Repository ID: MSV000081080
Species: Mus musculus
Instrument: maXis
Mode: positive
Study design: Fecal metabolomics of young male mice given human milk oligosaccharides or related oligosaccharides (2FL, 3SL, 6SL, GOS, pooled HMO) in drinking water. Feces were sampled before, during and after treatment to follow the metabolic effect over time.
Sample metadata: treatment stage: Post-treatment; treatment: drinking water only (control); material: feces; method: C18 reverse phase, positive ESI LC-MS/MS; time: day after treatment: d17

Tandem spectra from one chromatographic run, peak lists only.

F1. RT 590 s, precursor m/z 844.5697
99.0779(1.6)|115.0747(1.0)|117.0877(2.8)|157.1016(1.7)|
157.1191(1.1)|175.1312(2.2)|176.1367(1.0)|186.1232(3.1)|
233.1725(2.5)|244.1636(1.8)|255.1540(1.0)|313.1942(1.6)|
331.2026(1.1)|389.2473(3.4)|390.2493(1.3)|447.2852(7.7)|
448.2948(1.0)|503.3093(1.1)|505.3275(2.8)|506.3279(1.0)|
563.3680(6.4)|564.3721(1.6)|619.3992(1.1)|621.4103(3.3)|
679.4468(3.0)|680.4512(2.0)|737.4916(3.1)|738.4908(2.0)|
790.1756(2.9)|790.5107(3.1)|790.8445(1.8)|795.5284(3.2)|
841.9033(1.3)|842.2296(1.2)|842.8906(2.0)|844.5695(100.0)

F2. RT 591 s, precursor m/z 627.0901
89.0576(35.1)|108.0833(38.3)|115.0735(63.7)|117.0889(100.0)|
157.1209(31.2)|175.1311(44.8)|337.2039(37.3)|347.1959(64.1)|
351.2140(59.4)|359.2158(32.7)|371.2343(35.3)|380.2422(41.2)|
388.2406(45.2)|389.2413(88.7)|390.2511(34.6)|405.2413(61.6)|
409.2596(54.8)|417.2534(56.6)|433.2654(51.4)|438.2787(62.4)|
445.2687(32.0)|446.2793(42.2)|446.7736(43.7)|447.2851(92.9)|
463.2837(57.1)|466.2949(39.7)|475.2972(69.1)|487.3192(32.3)|
504.3191(64.2)|505.3273(80.5)|524.3380(34.5)|561.3564(40.6)|
563.3686(84.9)|603.4057(35.5)|621.4128(48.8)|624.0232(50.7)

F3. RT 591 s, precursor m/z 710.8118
87.0427(36.4)|108.0837(34.9)|115.0729(41.7)|117.0884(100.0)|
144.0740(29.4)|157.1209(37.3)|175.1294(49.8)|186.1207(38.2)|
195.1097(29.2)|233.1700(55.6)|313.1923(33.5)|331.2023(42.9)|
349.1771(57.5)|371.2340(27.1)|389.2392(81.4)|418.2488(32.2)|
446.2682(26.7)|447.2841(61.1)|448.2884(40.2)|467.8025(28.4)|
476.2883(42.9)|476.7863(26.3)|505.3219(83.8)|509.2839(26.2)|
534.3325(45.5)|563.3616(66.1)|563.8469(32.3)|581.3346(41.8)|
621.4008(56.0)|639.3806(33.5)|665.4300(27.2)|679.4514(58.3)|
697.4209(29.4)|707.1161(60.5)|707.4553(58.1)|707.7864(53.9)

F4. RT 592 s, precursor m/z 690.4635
87.0430(38.3)|99.0774(34.3)|115.0729(36.0)|117.0895(100.0)|
133.0844(51.0)|144.0760(35.1)|157.1194(75.1)|175.1318(64.8)|
186.1204(41.8)|233.1734(46.3)|305.1531(35.2)|331.2051(37.8)|
336.1955(33.3)|345.2010(39.8)|363.1956(61.9)|371.2364(54.2)|
375.2282(33.5)|377.2090(37.9)|389.2456(72.4)|396.2399(49.4)|
403.2447(46.5)|409.2668(36.0)|421.2377(48.5)|425.2559(48.5)|
433.2727(40.3)|447.2868(67.7)|454.2751(82.9)|479.2726(37.4)|
483.2945(48.2)|491.3155(33.3)|505.3299(42.0)|512.3183(73.9)|
512.8221(37.2)|563.3653(48.0)|621.4073(43.7)|679.4526(35.2)

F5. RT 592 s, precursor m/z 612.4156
117.0897(100.0)|157.1218(33.7)|175.1325(34.6)|197.1125(33.1)|
233.1738(52.1)|313.1950(41.1)|331.2036(44.0)|337.2021(31.5)|
351.2192(33.1)|361.2142(75.7)|366.2262(32.0)|371.2351(37.4)|
372.2307(31.2)|375.2287(48.5)|380.2385(45.4)|380.7438(31.7)|
389.2458(62.8)|395.2466(49.4)|409.2602(41.7)|419.2574(63.5)|
424.2659(56.8)|429.2722(37.4)|438.2805(45.5)|447.2896(82.9)|
453.2847(76.9)|453.7847(33.4)|460.2961(37.8)|467.3014(37.7)|
477.2981(62.8)|482.3100(66.5)|482.8087(32.2)|505.3264(64.2)|
511.3242(50.1)|535.3407(30.8)|563.3683(39.2)|593.3820(40.9)

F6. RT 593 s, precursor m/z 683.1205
99.0781(1.6)|108.0843(2.5)|115.0735(2.4)|117.0899(6.2)|
133.0849(3.1)|157.1214(2.6)|175.1317(2.9)|233.1741(2.7)|
319.1682(2.5)|345.2031(1.8)|361.2151(1.6)|363.1958(1.8)|
371.2328(1.7)|375.2303(1.5)|377.2117(2.9)|389.2490(3.8)|
403.2387(1.5)|409.2656(1.6)|421.2341(1.5)|433.2712(2.6)|
447.2863(4.3)|461.2887(2.4)|475.3000(1.7)|479.2763(1.6)|
490.8087(1.5)|491.3091(1.8)|505.3296(2.5)|519.3304(2.5)|
537.3190(2.0)|548.3471(2.4)|549.3495(1.6)|563.3699(3.7)|
621.4097(3.1)|679.4530(2.5)|683.1174(100.0)

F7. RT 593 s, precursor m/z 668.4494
87.0423(4.9)|99.0792(4.2)|108.0836(4.8)|117.0892(10.8)|
133.0853(3.2)|157.1218(3.4)|175.1321(5.5)|195.1472(3.3)|
233.1728(4.2)|234.1823(3.0)|313.1948(3.9)|331.2050(2.9)|
333.1848(3.2)|361.2178(5.0)|371.2374(3.7)|375.2302(4.6)|
377.2115(2.9)|381.2295(4.7)|389.2471(4.6)|391.2263(5.9)|
395.2460(3.1)|409.2618(3.2)|419.2563(6.2)|447.2909(5.5)|
449.2677(4.2)|477.2999(3.0)|491.3138(4.1)|505.3244(5.1)|
511.3307(3.0)|551.3341(4.3)|563.3712(4.3)|610.3748(2.8)|
621.4149(2.8)|637.4055(3.1)|665.4380(3.3)|668.4417(100.0)

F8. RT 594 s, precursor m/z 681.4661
89.0597(44.3)|99.0802(38.0)|108.0839(42.0)|115.0742(40.5)|
117.0901(92.7)|133.0858(46.4)|175.1331(57.6)|233.1751(66.2)|
255.1519(35.5)|331.2050(41.3)|363.1964(39.1)|371.2379(68.5)|
389.2458(76.5)|403.2442(39.8)|409.2585(53.6)|421.2352(38.7)|
432.2657(39.8)|433.2682(47.4)|435.2516(49.9)|438.7835(36.0)|
447.2874(89.7)|461.2894(45.6)|479.2771(52.7)|491.3146(38.2)|
493.2991(44.0)|505.3286(100.0)|519.3269(45.2)|548.3487(58.7)|
563.3713(68.0)|607.3947(39.7)|609.3775(36.4)|621.4089(70.6)|
665.4340(42.8)|667.4160(42.2)|679.4559(64.3)

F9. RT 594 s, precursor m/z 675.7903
115.0730(33.1)|117.0904(95.6)|133.0848(84.1)|151.0827(37.1)|
175.1323(54.1)|177.1120(53.7)|186.1209(34.5)|233.1703(36.8)|
313.1970(43.5)|319.1702(72.4)|333.1897(37.2)|345.2036(44.6)|
374.2229(32.7)|377.2102(92.1)|380.7441(33.0)|389.2466(70.2)|
403.2446(57.7)|409.2621(69.4)|419.2594(35.9)|432.2647(82.9)|
433.2704(49.1)|435.2524(36.7)|438.2855(39.8)|447.2890(100.0)|
461.2849(53.6)|467.3033(37.2)|489.3087(37.5)|490.3039(53.5)|
505.3321(69.2)|519.3251(43.6)|548.3489(38.9)|551.3348(34.5)|
563.3710(47.3)|577.3679(34.4)|621.4119(46.9)|667.4151(33.0)

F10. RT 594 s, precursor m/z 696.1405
99.0785(36.4)|115.0741(37.4)|117.0910(95.7)|157.1193(38.3)|
173.0951(45.8)|175.1305(63.1)|186.1215(33.1)|305.1553(34.7)|
313.1974(36.8)|363.1936(37.4)|377.2100(31.9)|389.2488(74.1)|
396.2405(33.7)|409.2626(29.9)|421.2353(63.2)|425.2549(30.3)|
425.7607(29.9)|438.2820(37.6)|447.2888(100.0)|483.2957(30.4)|
483.7979(37.1)|505.3306(82.9)|512.3213(50.4)|519.3274(30.2)|
541.3375(40.3)|563.3715(91.1)|595.3625(37.8)|599.3922(31.3)|
621.4117(34.6)|653.4080(38.5)|679.4531(55.3)|680.4540(31.6)|
692.4476(53.8)|692.7819(65.8)|693.1166(69.1)|693.4439(84.9)

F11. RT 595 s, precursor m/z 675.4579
108.0840(33.9)|115.0745(42.6)|117.0900(61.1)|151.0856(33.1)|
157.1062(30.3)|175.1330(67.5)|177.1117(36.9)|197.1145(29.8)|
233.1741(46.5)|313.1972(50.7)|331.2074(32.3)|345.2044(44.5)|
374.2253(59.9)|374.7278(42.2)|377.2122(100.0)|380.2434(60.9)|
381.2354(31.5)|389.2489(53.8)|403.2452(65.7)|409.2604(40.1)|
432.2682(47.6)|432.7649(38.0)|438.2848(34.6)|438.7863(29.7)|
447.2896(88.0)|461.2864(51.9)|461.7886(37.3)|490.3065(34.8)|
490.8103(40.6)|505.3308(48.7)|519.3317(47.5)|548.3488(37.2)|
551.3364(34.7)|563.3767(46.7)|609.3765(29.7)|621.4166(39.8)

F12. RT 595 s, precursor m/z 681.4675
115.0744(41.9)|117.0899(66.8)|133.0874(43.2)|175.1328(38.7)|
233.1723(37.1)|371.2371(41.4)|374.2259(31.3)|377.2122(36.0)|
389.2496(55.5)|403.2465(36.3)|409.2635(38.7)|431.2647(34.5)|
432.2673(82.4)|435.2513(42.3)|447.2906(63.5)|448.2951(36.5)|
461.2880(40.4)|467.3052(31.7)|479.2780(31.3)|490.3116(44.6)|
491.3193(32.0)|505.3299(85.7)|506.3333(36.5)|519.3267(40.6)|
548.3503(41.2)|551.3342(42.0)|563.3704(55.0)|609.3799(35.7)|
621.4166(77.5)|665.4332(38.0)|667.4231(62.8)|678.4481(31.6)|
679.4557(100.0)

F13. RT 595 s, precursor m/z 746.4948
89.0594(2.6)|108.0858(2.5)|115.0755(2.0)|117.0900(4.8)|
133.0859(3.5)|144.0736(2.1)|157.1224(1.9)|173.0967(2.4)|
175.1329(1.9)|177.1114(2.7)|233.1713(2.7)|377.2119(2.3)|
391.2249(1.7)|395.2464(1.9)|403.7422(2.2)|405.2393(1.8)|
410.2520(1.7)|417.2592(2.1)|424.2650(2.4)|425.2633(2.0)|
433.2789(1.8)|453.2809(1.9)|454.2821(1.9)|460.2864(1.8)|
461.7922(2.4)|468.2954(1.7)|469.7860(1.9)|475.2980(1.9)|
477.3032(2.0)|483.3011(1.7)|563.3606(2.1)|565.3555(1.9)|
593.3870(1.7)|698.1312(2.1)|739.4777(2.0)|746.4925(100.0)

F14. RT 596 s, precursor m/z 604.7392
101.0589(2.0)|108.0850(3.5)|115.0712(2.4)|117.0888(2.9)|
175.1315(2.7)|208.1371(2.3)|313.1953(2.4)|331.2037(4.1)|
335.2053(2.1)|371.2422(3.8)|375.2316(5.8)|389.2481(7.9)|
402.2614(2.9)|402.7572(2.8)|431.2752(2.9)|431.7777(2.0)|
433.2738(6.9)|447.2870(5.7)|460.2986(3.5)|487.3228(2.7)|
491.3123(3.3)|492.3168(2.6)|503.3150(2.2)|505.3303(6.6)|
517.8330(2.2)|547.3488(2.0)|563.3793(5.2)|564.3743(3.1)|
604.7352(100.0)

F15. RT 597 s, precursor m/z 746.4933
115.0752(2.3)|117.0893(4.8)|133.0850(1.9)|144.0760(1.8)|
157.1202(2.1)|175.1320(2.9)|177.1111(1.8)|186.1242(1.8)|
313.1957(2.2)|361.2162(1.8)|371.2287(2.3)|377.2154(2.7)|
388.2361(2.7)|389.2445(2.7)|402.2532(1.8)|418.2517(1.8)|
432.2613(1.8)|433.2736(2.7)|447.2866(2.8)|505.3201(2.2)|
527.3255(2.1)|549.3563(2.9)|563.3655(2.4)|567.3256(2.3)|
585.3703(2.1)|643.4031(2.2)|653.4011(2.0)|665.4443(2.2)|
679.4589(2.9)|683.4009(1.9)|711.4442(2.1)|725.4605(1.8)|
746.4926(100.0)

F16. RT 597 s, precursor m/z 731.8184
87.0431(3.7)|108.0850(2.5)|115.0732(4.5)|117.0906(7.7)|
133.0860(2.4)|151.0840(2.4)|175.1334(3.0)|177.1111(3.2)|
233.1723(2.2)|313.1946(2.9)|347.1979(2.0)|361.2198(2.5)|
366.2233(2.2)|377.2113(2.1)|388.2381(3.9)|389.2531(3.0)|
391.2262(3.4)|405.2406(2.4)|410.2569(2.6)|417.2591(2.9)|
419.2558(2.0)|421.2280(2.2)|433.2772(2.0)|447.2925(3.5)|
449.2676(2.4)|463.2813(2.0)|465.2622(2.3)|504.3314(2.4)|
505.3280(2.9)|521.3264(2.0)|540.3493(2.6)|579.3657(2.3)|
637.4041(1.9)|725.4570(2.0)|726.4661(1.9)|731.8154(100.0)

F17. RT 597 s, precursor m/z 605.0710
117.0900(3.1)|157.1253(3.5)|175.1316(4.1)|331.2078(2.5)|
373.2344(2.5)|373.7393(3.1)|375.2331(5.9)|380.2373(3.8)|
380.7393(2.4)|389.2499(6.4)|402.2612(4.2)|409.2607(2.3)|
422.2639(2.5)|431.2784(3.1)|433.2734(5.8)|447.2916(3.0)|
460.2985(3.2)|467.2990(2.4)|489.3285(2.9)|491.3097(3.9)|
505.3309(3.7)|518.3324(2.6)|545.3542(2.7)|547.3586(2.5)|
549.3568(3.2)|563.3630(4.0)|564.3803(2.5)|603.4036(4.1)|
605.0682(100.0)

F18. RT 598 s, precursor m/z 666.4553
99.0783(48.2)|117.0893(77.3)|133.0849(36.4)|175.1301(39.3)|
197.1134(36.5)|233.1711(41.1)|331.2052(36.4)|333.1847(30.3)|
371.2379(49.2)|389.2462(83.5)|391.2255(46.0)|409.2628(57.1)|
410.2532(73.5)|410.7519(39.8)|438.2802(58.7)|439.2712(63.5)|
439.7741(29.7)|447.2882(100.0)|449.2662(45.1)|468.2953(32.0)|
468.7927(44.5)|497.3171(29.0)|497.8163(36.8)|505.3298(43.4)|
507.3123(29.9)|526.3346(49.4)|563.3730(48.9)|564.3760(38.0)|
565.3525(34.4)|621.4135(83.3)|623.3934(58.1)|663.0967(78.9)|
663.4361(43.0)|663.7612(35.0)

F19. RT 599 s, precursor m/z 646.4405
115.0725(50.9)|117.0901(100.0)|133.0835(50.0)|157.1209(33.7)|
175.1310(50.0)|186.1221(49.0)|233.1719(34.7)|313.1944(30.1)|
347.2020(45.7)|359.2174(39.8)|380.2440(38.5)|388.2390(51.0)|
389.2446(87.2)|405.2435(51.2)|417.2585(60.5)|417.7605(38.9)|
419.2589(41.8)|424.2678(32.5)|438.2861(63.7)|445.2735(38.5)|
446.2787(84.5)|446.7838(44.8)|447.2896(72.6)|453.2825(34.3)|
463.2860(53.2)|467.3047(30.4)|475.2980(41.2)|475.7970(31.6)|
503.3145(30.2)|504.3201(40.3)|505.3275(64.5)|506.3340(29.6)|
562.3542(28.5)|563.3702(44.9)|579.3712(45.5)|637.4088(39.0)

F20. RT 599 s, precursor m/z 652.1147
99.0783(61.4)|108.0844(39.9)|117.0901(95.8)|133.0832(52.4)|
175.1318(65.0)|191.1268(51.2)|233.1727(46.1)|255.1559(40.3)|
313.1961(47.9)|331.2079(38.2)|347.2001(51.3)|351.2221(49.1)|
359.2197(62.8)|380.2398(35.7)|380.7450(43.5)|388.2390(45.1)|
389.2478(89.2)|405.2457(41.3)|409.2614(56.8)|417.2601(45.2)|
433.2715(38.9)|445.2716(49.7)|447.2847(100.0)|463.2887(61.6)|
467.3015(46.8)|475.3060(50.8)|504.3212(41.1)|505.3293(92.0)|
563.3732(89.6)|564.3730(48.2)|579.3665(53.6)|621.4121(53.9)|
637.4043(35.7)

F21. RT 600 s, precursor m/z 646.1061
108.0845(33.6)|117.0899(100.0)|175.1307(51.2)|186.1221(34.2)|
191.1254(32.5)|233.1744(43.3)|255.1539(31.9)|313.1985(39.2)|
347.2007(73.5)|359.7238(35.9)|387.2311(38.2)|388.2384(64.6)|
389.2484(75.0)|405.2416(70.0)|408.2554(34.0)|409.2654(59.8)|
409.7626(33.3)|417.2614(80.5)|433.2761(51.9)|438.2837(63.2)|
438.7855(40.7)|446.2781(58.7)|446.7827(45.6)|447.2892(88.9)|
463.2851(52.5)|467.3066(35.4)|475.3038(58.1)|475.8038(54.2)|
487.3204(31.4)|504.3207(53.3)|505.3274(63.5)|521.3203(42.3)|
533.3450(46.0)|579.3623(34.9)|621.4115(36.8)|637.4078(38.6)

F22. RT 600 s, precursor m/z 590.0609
101.0619(1.9)|108.0858(5.9)|115.0735(2.5)|117.0897(4.7)|
186.1224(2.0)|233.1695(3.0)|255.1539(2.5)|313.1958(3.6)|
331.2090(2.9)|351.2194(2.0)|371.2353(2.3)|380.7441(2.9)|
389.2450(9.1)|390.2524(3.0)|409.2610(3.3)|409.7629(3.1)|
429.2753(2.4)|447.2888(6.0)|467.8069(3.6)|496.3216(2.1)|
505.3288(4.2)|506.3370(2.4)|524.3428(2.3)|525.3492(3.3)|
561.3553(3.1)|563.3690(3.5)|564.3788(4.1)|590.0598(100.0)

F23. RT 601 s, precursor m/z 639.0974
87.0438(3.3)|99.0796(5.5)|108.0844(5.5)|115.0754(4.0)|
117.0907(7.3)|157.1208(2.2)|175.1334(2.8)|215.1624(2.0)|
233.1730(2.6)|303.1749(1.6)|331.2086(1.7)|366.2243(2.1)|
371.2360(1.7)|375.2329(2.2)|380.2444(2.2)|380.7488(1.7)|
389.2479(6.8)|390.2507(2.2)|405.2435(2.9)|409.2619(1.8)|
419.2593(3.2)|424.2684(3.3)|425.2723(1.7)|447.2909(5.5)|
453.2906(2.2)|467.3039(2.1)|477.3002(2.4)|482.3112(3.2)|
505.3305(5.5)|563.3752(3.3)|569.3656(1.7)|593.3819(1.7)|
621.4136(3.6)|639.0929(100.0)

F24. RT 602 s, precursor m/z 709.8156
101.0945(37.7)|108.0833(39.8)|117.0902(100.0)|133.0850(59.8)|
157.1200(45.4)|173.0991(32.3)|186.1199(43.0)|233.1749(33.8)|
305.1545(32.7)|313.1956(59.5)|351.2193(44.2)|361.2168(33.6)|
363.1966(52.7)|367.2173(38.5)|371.2379(36.8)|375.2319(34.0)|
377.2111(34.8)|389.2484(45.1)|396.2379(54.5)|421.2389(46.6)|
425.2591(45.1)|425.7637(33.4)|435.2520(34.6)|438.2822(40.8)|
447.2851(57.1)|454.2792(52.1)|483.3057(43.6)|483.8013(42.8)|
490.3092(54.0)|493.2944(33.8)|505.3319(45.1)|512.3241(52.5)|
537.3196(44.4)|541.3362(71.5)|563.3716(37.1)|653.4182(36.7)

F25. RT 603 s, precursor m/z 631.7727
87.0433(39.1)|99.0801(41.8)|117.0920(69.1)|175.1343(52.6)|
233.1726(46.6)|285.1683(38.8)|313.2001(40.5)|351.2231(54.5)|
361.2205(61.4)|366.2314(53.4)|373.2396(48.8)|380.2488(51.6)|
389.2562(60.4)|395.2540(57.8)|409.2678(41.2)|419.2661(83.9)|
424.2740(72.1)|425.2856(35.4)|431.2791(43.4)|433.2799(42.5)|
438.2900(45.2)|447.2939(100.0)|453.2964(83.3)|453.7932(60.3)|
467.3142(60.0)|477.3020(45.5)|482.3157(50.1)|482.8099(41.9)|
491.3166(41.0)|505.3356(59.1)|511.3349(39.9)|511.8405(43.6)|
525.3493(43.2)|525.8574(35.1)|593.3854(35.6)|621.4170(36.0)

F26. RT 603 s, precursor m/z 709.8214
115.0775(54.0)|117.0903(57.0)|133.0865(41.7)|144.0770(43.9)|
157.1042(37.0)|173.0988(78.5)|175.1331(88.7)|177.1121(58.0)|
233.1770(48.7)|345.2041(48.5)|363.2022(61.2)|367.2195(57.5)|
380.2460(98.1)|389.2534(95.0)|396.2392(73.5)|409.2658(52.6)|
421.2415(69.5)|425.2656(53.2)|432.2670(35.8)|438.2891(49.2)|
447.2947(68.0)|454.2852(100.0)|454.7867(37.1)|467.3063(50.0)|
483.3079(82.7)|505.3366(76.6)|512.3258(41.0)|512.8231(53.6)|
563.3784(69.7)|570.3643(36.2)|595.3696(56.5)|599.3881(51.5)|
621.4189(43.9)|653.4205(41.5)|679.4587(50.2)|707.8021(37.6)

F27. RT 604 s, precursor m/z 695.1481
108.0844(42.6)|115.0749(56.9)|117.0918(100.0)|175.1334(85.8)|
177.1129(58.2)|186.1252(62.4)|233.1773(40.3)|313.2010(70.3)|
319.1750(63.4)|374.2295(61.3)|374.7303(45.5)|375.2365(36.8)|
377.2155(51.7)|389.2507(55.4)|394.2441(38.5)|403.2487(88.9)|
409.2693(58.0)|410.2589(48.3)|410.7583(40.4)|432.2706(90.7)|
435.2596(58.4)|438.2885(65.7)|439.2816(43.2)|447.2984(85.1)|
449.2713(44.2)|461.2918(62.3)|490.3111(74.4)|490.8115(46.9)|
491.3166(39.6)|497.8256(42.6)|519.3293(69.9)|526.3371(39.9)|
563.3794(42.6)|639.0938(49.8)|667.4235(47.0)|681.4373(41.3)

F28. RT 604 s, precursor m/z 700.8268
108.0864(50.9)|115.0766(49.0)|117.0916(69.0)|133.0866(44.9)|
175.1346(80.4)|233.1793(45.9)|313.2023(42.8)|319.1748(43.0)|
331.2153(45.7)|351.2326(52.2)|377.2184(54.3)|380.2482(43.0)|
389.2566(100.0)|403.2495(65.4)|409.2694(51.5)|432.2756(62.0)|
432.7759(55.3)|433.2831(64.6)|435.2600(47.9)|438.2874(69.2)|
447.2974(76.6)|461.2936(54.7)|461.7949(45.1)|490.3181(60.1)|
493.3051(53.7)|496.3317(44.2)|505.3380(96.8)|519.3372(45.3)|
520.3356(44.4)|548.3630(42.6)|548.8629(41.4)|563.3832(57.8)|
621.4282(72.2)|667.4296(52.7)|679.4664(77.1)|697.7999(55.6)

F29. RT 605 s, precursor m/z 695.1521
99.0825(52.3)|115.0761(56.3)|117.0918(75.7)|133.0865(56.3)|
151.0861(69.3)|157.1250(49.0)|175.1351(56.0)|177.1152(56.8)|
197.1182(47.3)|313.1994(50.4)|319.1759(73.8)|374.2324(64.7)|
375.2363(53.1)|377.2188(76.3)|380.2460(43.7)|389.2569(77.2)|
403.2527(100.0)|409.2672(94.4)|432.2722(81.2)|432.7780(56.2)|
433.2800(48.2)|438.7917(42.3)|447.2957(88.6)|461.2949(64.6)|
461.7972(54.6)|490.3166(69.5)|490.8127(64.8)|491.3227(50.4)|
493.3022(69.9)|505.3401(80.4)|519.3394(50.2)|519.8370(49.3)|
548.3602(72.7)|621.4212(46.1)|667.4310(45.6)|679.4648(46.7)

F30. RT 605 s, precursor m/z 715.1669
115.0761(34.9)|117.0932(56.1)|157.1248(36.4)|173.0975(67.5)|
177.1143(36.7)|186.1281(43.1)|202.1217(35.3)|233.1799(39.4)|
305.1637(58.2)|313.2000(56.5)|363.2022(62.9)|367.2210(60.6)|
371.2433(40.2)|389.2542(85.7)|396.2423(44.1)|409.2780(35.7)|
425.2676(41.7)|438.2931(41.1)|447.2996(100.0)|454.2844(69.3)|
505.3409(60.0)|512.3281(41.3)|541.3513(37.4)|541.8476(33.9)|
563.3834(62.3)|570.3766(36.9)|599.3930(35.9)|621.4243(60.8)|
653.4136(34.8)|679.4685(38.0)|680.4673(35.7)|711.4633(65.1)|
711.8108(90.3)|712.1452(75.4)|712.4744(68.7)|713.4741(34.3)

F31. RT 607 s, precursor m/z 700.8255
99.0819(36.4)|115.0769(45.5)|117.0926(100.0)|133.0872(36.2)|
157.1248(40.1)|175.1352(39.1)|186.1267(37.6)|233.1776(34.2)|
313.2025(32.0)|319.1772(44.1)|351.2276(57.2)|371.2470(32.0)|
374.7318(32.8)|377.2186(39.3)|380.2459(31.1)|389.2543(88.0)|
403.2513(43.9)|409.2733(32.1)|432.2740(51.1)|435.2573(33.0)|
447.2977(61.7)|461.2943(53.7)|490.3154(45.6)|493.3004(39.0)|
505.3410(88.0)|519.3360(41.0)|548.3622(34.7)|563.3810(58.1)|
609.3898(36.3)|621.4249(67.0)|679.4667(64.8)|697.1304(39.4)|
697.4671(49.0)|697.7996(40.6)|698.4866(34.1)|698.9923(31.8)

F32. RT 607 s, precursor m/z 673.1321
87.0451(3.7)|99.0816(4.0)|108.0861(5.6)|115.0780(4.1)|
117.0921(8.7)|133.0870(2.5)|157.1245(2.4)|175.1352(4.6)|
186.1252(1.9)|233.1789(2.5)|313.2018(3.1)|331.2142(1.9)|
333.1912(2.2)|347.2065(3.1)|389.2546(4.0)|391.2374(2.3)|
402.2589(2.4)|405.2502(2.9)|409.2708(1.9)|417.2713(2.3)|
438.2925(2.8)|446.2898(2.2)|446.7928(2.0)|447.2976(5.6)|
463.2916(1.8)|475.8130(1.9)|504.3250(2.0)|504.8327(1.9)|
505.3397(3.8)|507.3201(2.0)|563.3811(3.6)|593.3973(2.0)|
621.4275(2.7)|637.4198(1.9)|665.4562(2.3)|673.1270(100.0)

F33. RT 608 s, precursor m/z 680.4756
115.0762(38.6)|117.0919(91.3)|133.0870(33.7)|175.1355(47.3)|
313.1996(46.8)|333.1924(38.3)|351.2267(54.5)|352.2156(33.0)|
381.2390(56.2)|389.2527(74.7)|391.2357(46.2)|392.2406(38.2)|
409.2724(31.9)|410.2616(76.4)|410.7646(31.7)|417.2677(37.2)|
431.2829(41.9)|438.2865(49.4)|439.2794(79.2)|439.7852(38.4)|
447.2979(100.0)|449.2783(37.7)|463.2931(29.9)|467.3115(41.6)|
467.8141(33.1)|468.3046(59.1)|468.8073(31.8)|487.3288(30.2)|
497.3252(45.3)|505.3412(44.7)|526.3456(39.9)|526.8458(37.6)|
555.3686(29.2)|563.3874(39.9)|565.3609(30.0)|583.3948(33.5)

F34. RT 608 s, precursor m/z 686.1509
108.0875(30.6)|115.0773(37.0)|117.0922(49.5)|133.0882(26.6)|
157.1224(30.0)|175.1348(52.4)|186.1275(24.4)|233.1778(28.9)|
313.2032(44.4)|331.2131(27.9)|389.2545(64.5)|391.2343(32.2)|
409.2702(28.8)|410.2619(46.9)|410.7576(27.7)|438.2917(44.3)|
438.7912(26.0)|439.2835(41.2)|447.2972(81.2)|449.2778(44.8)|
467.3100(30.4)|468.3033(38.7)|491.3239(34.9)|495.3314(28.8)|
497.3235(39.6)|504.3371(24.8)|505.3392(55.2)|525.3530(25.0)|
526.8474(26.0)|563.3825(100.0)|621.4209(58.8)|623.4050(38.4)|
679.4675(67.9)|681.4500(30.5)|682.4490(31.7)

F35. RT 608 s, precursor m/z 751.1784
89.0613(1.7)|108.0879(3.0)|115.0749(3.2)|117.0922(4.3)|
133.0898(2.8)|173.1197(1.7)|175.1373(4.0)|186.1248(2.1)|
197.1145(2.0)|215.1654(1.9)|221.1353(1.9)|233.1781(2.0)|
388.2439(1.8)|395.7594(1.9)|409.2677(2.3)|419.2676(3.2)|
424.2630(2.1)|433.2740(2.1)|435.2555(1.7)|446.7884(1.7)|
449.2835(1.7)|460.2988(2.4)|468.3015(1.9)|483.3061(1.9)|
505.8307(1.7)|519.3372(2.0)|533.3616(1.8)|549.3787(2.0)|
555.8738(1.9)|563.3795(1.9)|673.1220(1.8)|679.4729(1.8)|
695.4619(2.2)|749.5254(3.2)|751.1764(100.0)

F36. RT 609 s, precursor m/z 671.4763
108.0860(52.3)|117.0923(56.7)|157.1246(57.2)|175.1347(42.5)|
186.1252(53.7)|233.1784(36.4)|313.2037(32.7)|331.2109(35.2)|
347.2101(34.7)|359.2247(28.8)|380.2513(31.2)|388.2460(51.3)|
389.2546(71.9)|405.2489(40.5)|409.2756(34.4)|417.2649(42.8)|
429.2862(35.7)|438.2911(37.8)|446.2906(44.7)|447.2989(100.0)|
449.2741(29.5)|463.2928(41.7)|467.3122(25.7)|475.8103(34.2)|
504.3315(31.4)|505.3401(66.5)|507.3135(28.1)|521.3340(37.2)|
561.3683(27.0)|562.3736(38.6)|563.3856(50.4)|579.3766(33.8)|
607.4102(26.7)|621.4262(54.1)|637.4186(31.0)

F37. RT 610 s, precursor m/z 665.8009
115.0752(32.3)|117.0924(58.6)|157.1222(35.4)|175.1349(37.4)|
233.1778(40.6)|289.1660(27.0)|313.2031(27.5)|331.2135(32.6)|
359.2280(26.6)|380.2507(43.3)|388.2494(36.1)|389.2582(62.5)|
405.2498(42.5)|409.2720(36.4)|409.7734(29.8)|417.2664(42.5)|
438.2922(34.4)|445.2842(31.3)|446.2910(31.1)|446.7890(27.1)|
447.2979(100.0)|463.2916(34.1)|467.3169(37.8)|475.3128(41.2)|
477.3086(24.9)|504.3323(30.2)|504.8332(24.7)|505.3376(31.1)|
521.3315(29.2)|533.3541(28.0)|533.8535(27.2)|562.3708(27.1)|
563.3801(48.3)|579.3771(26.8)|621.4215(28.4)|637.4196(33.7)

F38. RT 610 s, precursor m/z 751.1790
89.0595(2.3)|108.0867(2.6)|115.0763(3.6)|117.0918(6.9)|
133.0867(2.7)|144.0802(2.6)|157.1238(3.3)|175.1371(2.5)|
177.1166(2.2)|195.1147(2.9)|233.1795(2.8)|349.1872(2.1)|
360.2147(2.1)|372.2497(2.1)|375.2400(2.1)|389.2379(3.1)|
409.2696(3.1)|419.2614(3.4)|438.2900(2.5)|447.2931(3.9)|
460.3026(2.3)|467.3133(2.0)|476.2965(3.0)|490.3151(2.4)|
505.3332(3.1)|519.3407(2.3)|563.3762(2.3)|564.3810(2.0)|
621.4150(2.0)|673.1205(2.2)|679.4754(3.7)|737.5098(2.9)|
739.4869(2.1)|751.1777(100.0)

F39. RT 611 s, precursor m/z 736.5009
99.0786(3.8)|108.0869(2.0)|115.0772(2.6)|117.0916(3.7)|
133.0868(2.3)|157.1223(4.7)|175.1333(3.5)|179.1176(1.7)|
215.1485(1.9)|233.1753(3.2)|363.2028(2.0)|366.2391(1.9)|
367.2222(2.6)|375.2346(2.0)|389.2535(2.7)|425.2614(1.7)|
433.2856(1.8)|438.2938(2.9)|446.2891(2.7)|447.2981(2.4)|
460.3023(1.7)|461.7944(1.9)|467.3194(1.7)|491.3176(2.1)|
505.3382(3.3)|512.8288(2.3)|519.3367(2.1)|541.3517(2.1)|
570.8777(1.7)|623.3917(2.0)|639.3962(2.2)|679.4630(2.6)|
681.4344(1.7)|709.4830(1.8)|725.4741(3.0)|736.4990(100.0)

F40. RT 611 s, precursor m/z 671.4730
99.0827(32.7)|108.0855(39.9)|115.0757(36.8)|117.0918(52.4)|
157.1069(28.6)|157.1171(31.5)|175.1341(44.5)|233.1754(53.2)|
331.2112(37.9)|347.2053(38.6)|380.2469(53.8)|388.2443(43.8)|
389.2526(94.6)|405.2492(41.8)|409.2698(32.0)|409.7721(33.2)|
417.7688(45.9)|433.2790(32.3)|438.2887(47.9)|446.2891(32.1)|
446.7888(27.8)|447.2933(100.0)|463.2866(44.8)|475.8082(42.5)|
487.3254(38.2)|496.3269(26.6)|504.3309(52.6)|505.3347(54.6)|
533.3505(30.5)|563.3778(47.2)|564.3908(26.7)|579.3713(55.8)|
621.4232(64.7)|637.4183(71.3)
